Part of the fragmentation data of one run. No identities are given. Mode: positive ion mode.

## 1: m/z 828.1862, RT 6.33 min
m/z 120.080: 688
m/z 129.101: 491
m/z 136.074: 636
m/z 197.092: 381
m/z 199.179: 799
m/z 227.174: 1000
m/z 244.163: 481
m/z 284.124: 394
m/z 326.240: 606
m/z 464.730: 346

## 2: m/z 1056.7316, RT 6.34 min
m/z 120.080: 686
m/z 129.101: 694
m/z 136.074: 1000
m/z 226.158: 310
m/z 260.139: 388
m/z 293.112: 273
m/z 382.172: 323
m/z 422.153: 294
m/z 566.249: 265
m/z 849.356: 326

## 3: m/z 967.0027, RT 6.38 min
m/z 120.080: 275
m/z 129.101: 308
m/z 199.179: 328
m/z 227.174: 1000
m/z 312.227: 255
m/z 326.243: 767
m/z 327.248: 220
m/z 425.312: 513
m/z 489.306: 258
m/z 588.372: 259

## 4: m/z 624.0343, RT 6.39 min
m/z 477.989: 45
m/z 540.006: 116
m/z 558.015: 44
m/z 622.029: 1000

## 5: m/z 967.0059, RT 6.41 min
m/z 120.079: 249
m/z 129.101: 390
m/z 199.180: 404
m/z 227.175: 1000
m/z 228.176: 331
m/z 326.244: 886
m/z 327.241: 238
m/z 397.316: 247
m/z 425.309: 246
m/z 489.299: 274

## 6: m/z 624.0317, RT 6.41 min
m/z 455.987: 32
m/z 477.989: 40
m/z 540.004: 122
m/z 558.015: 51
m/z 622.028: 1000

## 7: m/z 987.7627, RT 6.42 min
m/z 120.081: 1000
m/z 129.102: 490
m/z 136.076: 693
m/z 191.116: 350
m/z 200.101: 388
m/z 219.112: 585
m/z 242.152: 373
m/z 747.385: 332
m/z 802.943: 711
m/z 803.444: 398

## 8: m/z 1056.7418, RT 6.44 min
m/z 120.080: 340
m/z 129.102: 1000
m/z 136.073: 360
m/z 185.167: 257
m/z 226.077: 284
m/z 229.113: 275
m/z 244.135: 259
m/z 249.122: 487
m/z 705.307: 320
m/z 759.377: 277

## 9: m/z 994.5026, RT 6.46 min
m/z 120.080: 742
m/z 129.101: 1000
m/z 136.076: 348
m/z 175.120: 388
m/z 181.098: 320
m/z 217.133: 356
m/z 442.274: 422
m/z 535.285: 350
m/z 860.467: 322
m/z 910.683: 335

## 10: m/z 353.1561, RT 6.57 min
m/z 165.053: 84
m/z 216.969: 92
m/z 218.026: 92
m/z 240.935: 85
m/z 259.907: 86
m/z 267.113: 150
m/z 291.037: 84
m/z 307.999: 84
m/z 335.204: 94
m/z 353.156: 1000

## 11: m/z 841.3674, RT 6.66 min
m/z 110.069: 295
m/z 120.079: 536
m/z 129.102: 1000
m/z 136.075: 295
m/z 159.090: 397
m/z 187.142: 349
m/z 217.082: 317
m/z 227.102: 284
m/z 240.135: 356
m/z 622.028: 293

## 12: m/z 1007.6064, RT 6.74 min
m/z 120.081: 1000
m/z 129.102: 621
m/z 216.099: 329
m/z 259.105: 501
m/z 356.140: 388
m/z 716.444: 431
m/z 823.511: 431
m/z 824.008: 527
m/z 840.390: 454
m/z 953.469: 330

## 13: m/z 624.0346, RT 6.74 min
m/z 477.989: 54
m/z 540.005: 108
m/z 558.015: 37
m/z 622.028: 1000

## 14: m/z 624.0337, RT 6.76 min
m/z 393.970: 35
m/z 475.992: 36
m/z 477.988: 60
m/z 540.005: 145
m/z 558.015: 48
m/z 622.029: 1000

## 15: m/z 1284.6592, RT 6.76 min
m/z 129.101: 1000
m/z 136.074: 549
m/z 227.102: 384
m/z 284.127: 868
m/z 297.147: 309
m/z 824.518: 372
m/z 842.437: 459
m/z 889.038: 324
m/z 940.532: 304
m/z 996.569: 337

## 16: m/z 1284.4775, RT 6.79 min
m/z 120.080: 752
m/z 129.100: 1000
m/z 136.078: 309
m/z 191.118: 269
m/z 226.077: 253
m/z 284.120: 337
m/z 540.249: 219
m/z 630.398: 203
m/z 689.354: 196
m/z 939.549: 208

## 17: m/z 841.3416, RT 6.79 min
m/z 110.072: 578
m/z 120.080: 766
m/z 129.101: 1000
m/z 159.092: 440
m/z 169.100: 521
m/z 185.165: 771
m/z 209.103: 430
m/z 215.141: 458
m/z 240.131: 425
m/z 830.431: 435

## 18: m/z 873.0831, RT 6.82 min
m/z 110.072: 355
m/z 120.080: 281
m/z 129.102: 1000
m/z 130.066: 292
m/z 136.074: 513
m/z 159.088: 325
m/z 197.128: 271
m/z 500.225: 221
m/z 727.354: 280
m/z 813.091: 320

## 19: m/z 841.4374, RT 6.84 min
m/z 110.070: 1000
m/z 120.081: 936
m/z 129.102: 561
m/z 185.163: 720
m/z 213.085: 333
m/z 213.159: 403
m/z 216.098: 332
m/z 237.130: 340
m/z 298.140: 302
m/z 357.174: 275

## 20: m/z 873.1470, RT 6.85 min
m/z 102.052: 375
m/z 110.072: 440
m/z 120.081: 334
m/z 129.101: 971
m/z 136.074: 1000
m/z 159.091: 409
m/z 173.129: 420
m/z 185.162: 348
m/z 201.117: 334
m/z 512.253: 316

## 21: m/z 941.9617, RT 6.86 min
m/z 102.055: 291
m/z 120.079: 1000
m/z 129.101: 635
m/z 215.139: 347
m/z 216.096: 397
m/z 242.151: 404
m/z 716.437: 565
m/z 716.946: 317
m/z 823.509: 426
m/z 840.401: 334

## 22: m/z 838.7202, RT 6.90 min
m/z 110.070: 801
m/z 120.080: 1000
m/z 129.101: 970
m/z 136.076: 427
m/z 173.127: 499
m/z 185.129: 354
m/z 185.165: 349
m/z 201.126: 381
m/z 216.100: 367
m/z 237.132: 507

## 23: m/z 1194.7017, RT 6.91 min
m/z 129.101: 438
m/z 136.075: 281
m/z 228.133: 385
m/z 229.083: 463
m/z 244.093: 1000
m/z 246.106: 408
m/z 286.145: 289
m/z 357.140: 629
m/z 416.212: 295
m/z 812.367: 275

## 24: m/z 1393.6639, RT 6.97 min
m/z 120.080: 340
m/z 229.080: 353
m/z 244.092: 893
m/z 246.108: 385
m/z 357.141: 1000
m/z 470.224: 501
m/z 471.216: 206
m/z 488.204: 237
m/z 553.262: 411
m/z 571.266: 359

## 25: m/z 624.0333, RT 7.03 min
m/z 393.969: 39
m/z 455.986: 37
m/z 475.990: 31
m/z 477.987: 55
m/z 540.005: 160
m/z 558.014: 49
m/z 622.029: 1000
m/z 624.031: 33

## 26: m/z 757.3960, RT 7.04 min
m/z 110.069: 1000
m/z 120.081: 859
m/z 129.102: 609
m/z 136.074: 681
m/z 159.091: 269
m/z 169.097: 312
m/z 187.078: 253
m/z 209.101: 308
m/z 209.138: 351
m/z 352.161: 259

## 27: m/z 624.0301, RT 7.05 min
m/z 477.988: 37
m/z 540.005: 128
m/z 558.015: 51
m/z 622.028: 1000
m/z 624.034: 30

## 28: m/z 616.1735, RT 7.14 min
m/z 129.102: 18
m/z 498.151: 34
m/z 499.157: 18
m/z 543.140: 17
m/z 555.171: 40
m/z 557.161: 374
m/z 558.168: 137
m/z 559.164: 41
m/z 614.177: 90
m/z 616.175: 1000

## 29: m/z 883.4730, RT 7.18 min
m/z 120.080: 564
m/z 129.101: 1000
m/z 136.075: 229
m/z 159.090: 366
m/z 197.165: 225
m/z 216.096: 207
m/z 259.105: 200
m/z 288.140: 416
m/z 302.115: 219
m/z 716.454: 228

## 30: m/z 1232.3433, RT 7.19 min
m/z 120.082: 123
m/z 129.103: 129
m/z 136.074: 96
m/z 498.152: 127
m/z 571.176: 395
m/z 572.178: 110
m/z 615.166: 1000
m/z 616.170: 539
m/z 617.175: 270
m/z 1232.339: 419

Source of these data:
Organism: Homo sapiens
Instrument: maXis
Preparation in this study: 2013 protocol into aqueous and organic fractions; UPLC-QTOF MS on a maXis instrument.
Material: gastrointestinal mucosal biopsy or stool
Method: aqueous extract, maXis
Title: Human dataset
